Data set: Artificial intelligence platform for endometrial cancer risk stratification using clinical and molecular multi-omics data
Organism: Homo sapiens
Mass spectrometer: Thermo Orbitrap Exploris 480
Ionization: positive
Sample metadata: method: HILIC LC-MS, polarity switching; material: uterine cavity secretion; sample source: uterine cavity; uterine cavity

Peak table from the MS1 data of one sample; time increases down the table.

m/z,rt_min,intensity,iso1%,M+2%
102.128,0.05,6.3e6,-,-
668.074,0.35,3.8e6,47,14
666.057,0.35,1.6e6,60,-
429.373,0.36,1.3e6,43,-
437.116,0.37,3.3e6,26,-
694.137,0.37,1.2e6,51,14
491.292,0.37,5.8e5,26,-
520.433,0.38,2.6e6,32,-
548.428,0.38,2.3e6,29,-
646.395,0.38,1.0e6,-,-
639.156,0.38,6.8e5,44,-
613.153,0.38,6.1e5,-,-
538.444,0.38,5.9e5,-,-
520.355,0.39,5.2e6,33,6
369.351,0.39,6.1e5,31,-
614.158,0.39,5.8e5,33,-
419.234,0.40,3.8e6,29,-
363.172,0.40,3.7e6,24,-
217.017,0.40,2.1e6,9,-
251.047,0.40,1.9e6,14,-
137.060,0.40,1.2e6,-,-
307.109,0.40,1.2e6,19,-
492.323,0.40,8.7e5,31,-
742.727,0.41,4.7e6,-,-
887.666,0.41,4.3e6,-,-
452.850,0.41,2.3e6,-,-
162.973,0.41,1.3e6,-,-
597.789,0.41,1.3e6,-,-
307.912,0.41,9.8e5,-,-
487.297,0.42,4.6e6,30,6
504.323,0.42,1.5e6,33,-
431.234,0.42,1.5e6,30,-
375.172,0.42,1.3e6,-,-
215.978,0.42,7.2e5,-,-
134.060,0.44,4.5e6,9,-
253.195,0.44,1.8e6,20,-
271.206,0.44,1.3e6,25,-
532.355,0.44,1.1e6,37,-
673.474,0.44,6.8e5,-,-
380.337,0.44,6.6e5,23,-
255.211,0.45,1.3e6,-,-
655.314,0.45,1.1e6,-,-
424.363,0.45,1.1e6,-,-
376.287,0.47,7.4e6,-,-
572.488,0.47,4.2e6,42,-
758.221,0.47,2.0e6,-,-
383.140,0.48,5.5e6,28,-
701.408,0.48,4.5e6,51,-
429.088,0.48,3.5e6,-,-
647.458,0.48,3.4e6,-,-
521.381,0.48,3.0e6,-,-
375.267,0.48,2.7e6,-,-
764.573,0.48,2.5e6,-,-
78.724,0.48,2.3e6,-,-
610.183,0.48,2.2e6,-,-
537.355,0.48,2.0e6,-,-
536.165,0.48,1.9e6,-,-
81.839,0.48,1.9e6,-,-
359.028,0.48,1.9e6,-,-
549.411,0.48,1.6e6,-,-
850.251,0.48,1.6e6,-,-
493.349,0.48,1.5e6,-,-
778.232,0.48,1.1e6,-,-
446.121,0.48,1.0e6,-,-
653.441,0.49,6.8e6,39,-
442.353,0.49,5.8e6,-,-
513.349,0.49,4.8e6,-,-
586.438,0.49,4.7e6,-,-
299.062,0.49,4.0e6,-,-
698.498,0.49,3.5e6,-,-
357.067,0.49,3.2e6,-,-
679.448,0.49,2.8e6,-,-
501.347,0.49,2.8e6,-,-
248.059,0.49,2.8e6,-,-
447.383,0.49,1.9e6,-,-
520.434,0.49,1.6e6,-,-
509.323,0.49,1.6e6,-,-
934.639,0.49,1.5e6,-,-
165.091,0.49,1.5e6,-,-
423.380,0.50,7.1e6,-,-
310.310,0.50,6.4e6,-,-
694.584,0.50,5.7e6,-,-
452.358,0.50,5.6e6,-,-
473.282,0.50,5.1e6,22,-
491.443,0.50,4.0e6,-,-
383.331,0.50,3.7e6,-,-
304.300,0.50,3.5e6,-,-
259.169,0.50,1.8e6,-,-
367.336,0.50,1.5e6,-,-
496.383,0.51,7.3e6,-,-
466.373,0.51,7.0e6,-,-
286.253,0.51,5.5e6,-,-
375.346,0.51,4.3e6,-,-
133.065,0.51,2.9e6,-,-
107.070,0.52,7.4e6,-,-
540.410,0.52,7.0e6,-,-
309.277,0.52,6.9e6,-,-
352.307,0.52,5.3e6,-,-
303.289,0.52,3.1e6,-,-
234.185,0.53,6.1e6,-,-
280.264,0.54,6.4e6,-,-
466.409,0.54,6.2e6,-,-
295.260,0.54,5.6e6,-,-
285.279,0.56,6.1e6,-,-
329.305,0.57,5.5e6,-,-
465.378,0.58,6.3e6,-,-
254.248,0.58,5.0e6,-,-
71.085,0.59,6.3e6,-,-
97.101,0.59,3.7e6,-,-
85.101,0.62,6.6e6,-,-
309.190,0.62,5.6e6,-,-
117.091,0.62,5.0e6,-,-
353.216,0.72,6.6e6,-,-
476.305,0.76,7.3e6,-,-
71.106,0.78,5.6e6,-,-
421.794,0.79,5.4e6,-,-
702.499,0.80,7.3e6,-,-
533.345,0.80,6.3e6,-,-
721.507,0.80,4.4e6,-,-
717.521,0.80,3.1e6,-,-
694.479,0.81,7.5e6,-,-
619.911,0.81,6.9e6,-,-
561.397,0.81,6.8e6,-,-
74.726,0.81,3.1e6,-,-
84.509,0.82,4.4e6,-,-
496.393,0.83,5.5e6,-,-
799.505,0.83,4.8e6,-,-
452.366,0.83,4.3e6,-,-
391.342,0.83,4.3e6,-,-
776.664,0.83,3.3e6,-,-
89.512,0.83,2.0e6,-,-
452.394,0.84,6.2e6,-,-
433.333,0.84,5.1e6,-,-
641.922,0.84,4.7e6,-,-
425.320,0.84,3.5e6,-,-
831.604,0.84,3.5e6,-,-
408.368,0.84,3.2e6,-,-
94.404,0.84,2.0e6,-,-
479.394,0.85,5.3e6,-,-
435.368,0.85,4.3e6,-,-
586.479,0.85,3.9e6,-,-
763.587,0.85,2.7e6,-,-
86.509,0.85,2.5e6,-,-
451.794,0.86,5.5e6,-,-
408.340,0.86,4.1e6,-,-
843.531,0.86,3.0e6,-,-
91.401,0.86,2.6e6,-,-
91.290,0.87,7.3e6,-,-
886.557,0.87,6.5e6,38,-
442.834,0.87,5.1e6,-,-
411.806,0.87,3.8e6,-,-
415.253,0.87,2.7e6,-,-
424.803,0.87,2.5e6,-,-
294.262,0.87,2.3e6,-,-
652.948,0.89,5.6e6,-,-
73.496,0.89,3.4e6,-,-
469.848,0.90,5.5e6,-,-
444.309,0.90,3.9e6,-,-
232.133,0.90,3.1e6,-,-
257.248,0.90,2.9e6,-,-
196.126,0.90,2.8e6,-,-
73.552,0.90,2.1e6,-,-
359.204,0.90,2.1e6,-,-
982.715,0.91,6.3e6,-,-
319.284,0.91,3.7e6,-,-
864.680,0.91,3.4e6,-,-
792.570,0.91,1.7e6,-,-
358.277,0.92,7.4e6,-,-
491.861,0.92,5.0e6,-,-
500.876,0.92,5.0e6,-,-
930.584,0.92,4.5e6,52,-
290.269,0.92,4.4e6,-,-
101.073,0.92,4.0e6,-,-
349.225,0.92,2.0e6,-,-
473.807,0.93,6.3e6,72,-
935.651,0.93,3.5e6,-,-
592.361,0.93,3.4e6,-,-
518.836,0.93,3.3e6,-,-
75.942,0.93,3.0e6,-,-
330.246,0.94,7.2e6,-,-
105.854,0.94,6.1e6,-,-
151.096,0.94,4.6e6,-,-
914.607,0.94,3.5e6,-,-
105.965,0.94,3.3e6,-,-
173.079,0.94,2.8e6,-,-
316.230,0.95,6.4e6,-,-
414.762,0.95,5.9e6,-,-
330.336,0.95,3.8e6,-,-
523.863,0.95,3.5e6,-,-
958.634,0.95,3.4e6,-,-
1017.633,0.96,6.7e6,35,-
245.059,0.96,5.8e6,-,-
110.746,0.96,4.5e6,-,-
724.440,0.96,3.7e6,-,-
636.388,0.96,3.7e6,-,-
501.301,0.96,3.6e6,-,-
979.678,0.96,3.5e6,-,-
490.342,0.96,3.3e6,-,-
545.328,0.96,3.2e6,-,-
436.775,0.96,3.2e6,-,-
87.044,0.96,1.7e6,-,-
828.515,0.97,6.9e6,47,-
1001.657,0.97,4.7e6,-,-
723.437,0.97,4.0e6,-,-
256.176,0.97,1.8e6,-,-
499.857,0.98,6.3e6,-,-
490.322,0.98,3.7e6,-,-
406.248,0.98,3.5e6,-,-
428.262,0.98,2.9e6,-,-
115.637,0.98,2.7e6,-,-
512.356,0.98,2.6e6,-,-
268.300,1.00,5.5e6,-,-
1045.683,1.00,4.0e6,58,-
1061.660,1.00,3.9e6,60,-
589.353,1.00,3.2e6,-,-
767.463,1.00,2.5e6,-,-
80.050,1.00,2.0e6,-,-
387.304,1.01,5.9e6,31,-
785.493,1.01,4.6e6,-,-
300.290,1.01,3.9e6,-,-
567.889,1.01,2.7e6,95,-
284.207,1.01,2.0e6,-,-
288.200,1.01,2.0e6,-,-
470.395,1.01,1.8e6,-,-
763.527,1.02,4.1e6,87,-
491.011,1.02,3.7e6,-,-
120.066,1.02,3.6e6,-,-
1105.684,1.02,3.5e6,-,-
710.453,1.02,3.3e6,-,-
1156.813,1.02,3.0e6,94,-
318.300,1.02,2.4e6,-,-
517.371,1.02,1.8e6,-,-
256.264,1.02,1.4e6,-,-
385.292,1.02,1.3e6,-,-
584.375,1.03,6.9e6,35,-
872.542,1.03,4.5e6,39,-
605.424,1.03,2.1e6,-,-
480.801,1.03,1.7e6,-,-
760.508,1.03,1.4e6,-,-
611.473,1.03,1.3e6,-,-
894.663,1.03,1.1e6,-,-
79.617,1.03,9.5e5,-,-
328.205,1.04,4.4e6,-,-
515.366,1.04,3.0e6,-,-
691.530,1.04,1.3e6,-,-
600.923,1.05,4.7e6,-,-
280.264,1.05,3.3e6,-,-
633.380,1.05,2.4e6,-,-
674.532,1.05,1.6e6,-,-
1133.733,1.05,1.6e6,-,-
315.134,1.05,1.4e6,-,-
605.886,1.06,7.1e6,28,-
331.205,1.06,6.8e6,-,-
597.900,1.06,5.8e6,54,-
632.955,1.06,3.6e6,-,-
277.105,1.06,2.8e6,-,-
130.086,1.06,2.6e6,-,-
332.331,1.06,2.3e6,-,-
677.406,1.06,2.3e6,-,-
916.568,1.06,2.2e6,59,-
364.314,1.06,2.0e6,-,-
419.818,1.06,1.7e6,-,-
408.340,1.06,1.5e6,-,-
645.464,1.06,1.4e6,-,-
847.598,1.06,1.4e6,-,-
265.165,1.06,7.9e5,-,-
561.398,1.07,2.0e6,-,-
70.162,1.07,1.5e6,-,-
431.315,1.07,1.4e6,-,-
633.456,1.08,1.3e6,-,-
559.393,1.08,1.1e6,-,-
185.129,1.09,6.4e6,-,-
1172.808,1.09,4.1e6,61,-
622.937,1.09,2.6e6,-,-
754.479,1.09,2.4e6,-,-
126.091,1.09,2.1e6,-,-
496.322,1.09,1.4e6,-,-
70.217,1.09,1.3e6,-,-
447.333,1.09,1.3e6,-,-
130.065,1.09,1.1e6,-,-
597.927,1.09,9.3e5,-,-
506.021,1.11,4.4e6,56,-
606.387,1.11,3.6e6,-,-
254.248,1.11,1.9e6,-,-
327.264,1.11,1.6e6,-,-
114.091,1.11,1.3e6,-,-
332.208,1.11,1.3e6,-,-
305.157,1.12,5.5e6,-,-
242.284,1.12,5.2e6,17,-
552.356,1.12,1.5e6,-,-
453.398,1.12,1.1e6,-,-
240.269,1.13,4.6e6,-,-
654.968,1.13,2.2e6,-,-
212.237,1.13,2.1e6,-,-
785.541,1.13,2.0e6,122,-
500.011,1.13,1.6e6,65,-
158.060,1.13,1.1e6,-,-
342.246,1.13,9.2e5,-,-
615.244,1.13,8.5e5,-,-
505.687,1.14,4.7e6,-,-
623.438,1.14,1.7e6,-,-
309.254,1.14,1.6e6,-,-
349.225,1.14,1.1e6,-,-
466.374,1.14,8.1e5,-,-
359.272,1.15,4.2e6,29,-
328.233,1.15,2.6e6,-,-
620.413,1.15,2.2e6,-,-
312.363,1.15,1.1e6,-,-
386.256,1.15,1.0e6,-,-
782.524,1.15,1.0e6,-,-
72.663,1.15,6.1e5,-,-
349.183,1.16,4.0e6,-,-
138.022,1.16,3.0e6,-,-
401.283,1.16,2.5e6,-,-
340.357,1.16,2.2e6,-,-
529.706,1.16,1.9e6,69,-
227.176,1.16,1.8e6,-,-
124.087,1.16,1.6e6,-,-
644.950,1.16,1.6e6,-,-
625.518,1.16,7.1e5,-,-
618.472,1.16,6.6e5,-,-
207.088,1.17,3.8e6,-,-
372.259,1.17,2.6e6,-,-
628.401,1.17,2.1e6,64,-
137.071,1.17,1.3e6,-,-
72.607,1.17,1.1e6,-,-
472.275,1.17,1.1e6,-,-
112.050,1.17,9.3e5,-,-
722.437,1.17,6.2e5,-,-
83.060,1.18,3.5e6,-,-
244.264,1.18,1.4e6,-,-
665.245,1.18,1.3e6,-,-
584.445,1.18,1.2e6,-,-
575.467,1.18,1.2e6,-,-
649.450,1.18,1.1e6,-,-
412.321,1.19,7.5e6,43,-
278.196,1.19,2.0e6,-,-
282.066,1.19,1.1e6,-,-
329.206,1.19,7.8e5,-,-
654.466,1.20,6.7e6,-,-
627.899,1.20,3.9e6,34,-
721.433,1.20,1.8e6,-,-
219.123,1.20,9.7e5,-,-
478.362,1.20,9.4e5,-,-
71.162,1.20,9.3e5,-,-
175.096,1.20,8.7e5,-,-
433.818,1.20,5.9e5,-,-
520.362,1.22,4.7e6,91,-
641.453,1.22,2.1e6,-,-
641.925,1.22,2.1e6,68,-
544.380,1.22,1.5e6,-,-
514.686,1.22,1.4e6,82,-
621.531,1.22,9.3e5,-,-
97.076,1.22,8.2e5,-,-
771.526,1.23,7.2e6,85,-
280.212,1.23,3.5e6,-,-
284.331,1.23,2.3e6,-,-
808.056,1.23,1.8e6,-,-
631.187,1.23,1.2e6,-,-
804.555,1.23,6.5e5,-,-
365.157,1.24,3.1e6,-,-
623.404,1.24,1.5e6,-,-
882.598,1.24,8.5e5,-,-
106.086,1.25,4.2e6,-,-
134.081,1.25,3.2e6,-,-
649.912,1.25,2.5e6,73,-
521.031,1.25,1.6e6,-,-
88.076,1.25,1.4e6,-,-
765.459,1.25,1.4e6,-,-
544.716,1.25,1.1e6,56,-
929.580,1.25,7.6e5,-,-
130.086,1.26,7.1e6,-,-
148.097,1.26,5.6e6,-,-
71.050,1.26,2.9e6,-,-
116.071,1.26,2.4e6,-,-
71.106,1.26,1.9e6,-,-
886.631,1.26,1.2e6,-,-
204.105,1.26,9.3e5,-,-
312.326,1.26,8.8e5,-,-
147.076,1.26,8.3e5,-,-
548.222,1.26,8.2e5,-,-
525.288,1.26,7.4e5,-,-
642.928,1.26,6.8e5,-,-
630.934,1.27,4.7e6,-,-
154.050,1.27,4.4e6,-,-
177.066,1.27,1.3e6,-,-
667.464,1.29,8.6e5,-,-
102.055,1.29,8.0e5,-,-
625.519,1.29,6.9e5,-,-
816.591,1.30,2.1e6,61,-
275.049,1.30,1.9e6,-,-
663.935,1.30,1.4e6,43,-
382.441,1.30,9.5e5,-,-
688.976,1.30,8.6e5,-,-
630.505,1.30,8.3e5,-,-
122.081,1.30,7.2e5,-,-
689.993,1.30,6.9e5,-,-
75.053,1.30,6.2e5,-,-
114.066,1.30,5.5e5,-,-
662.965,1.31,5.0e6,-,-
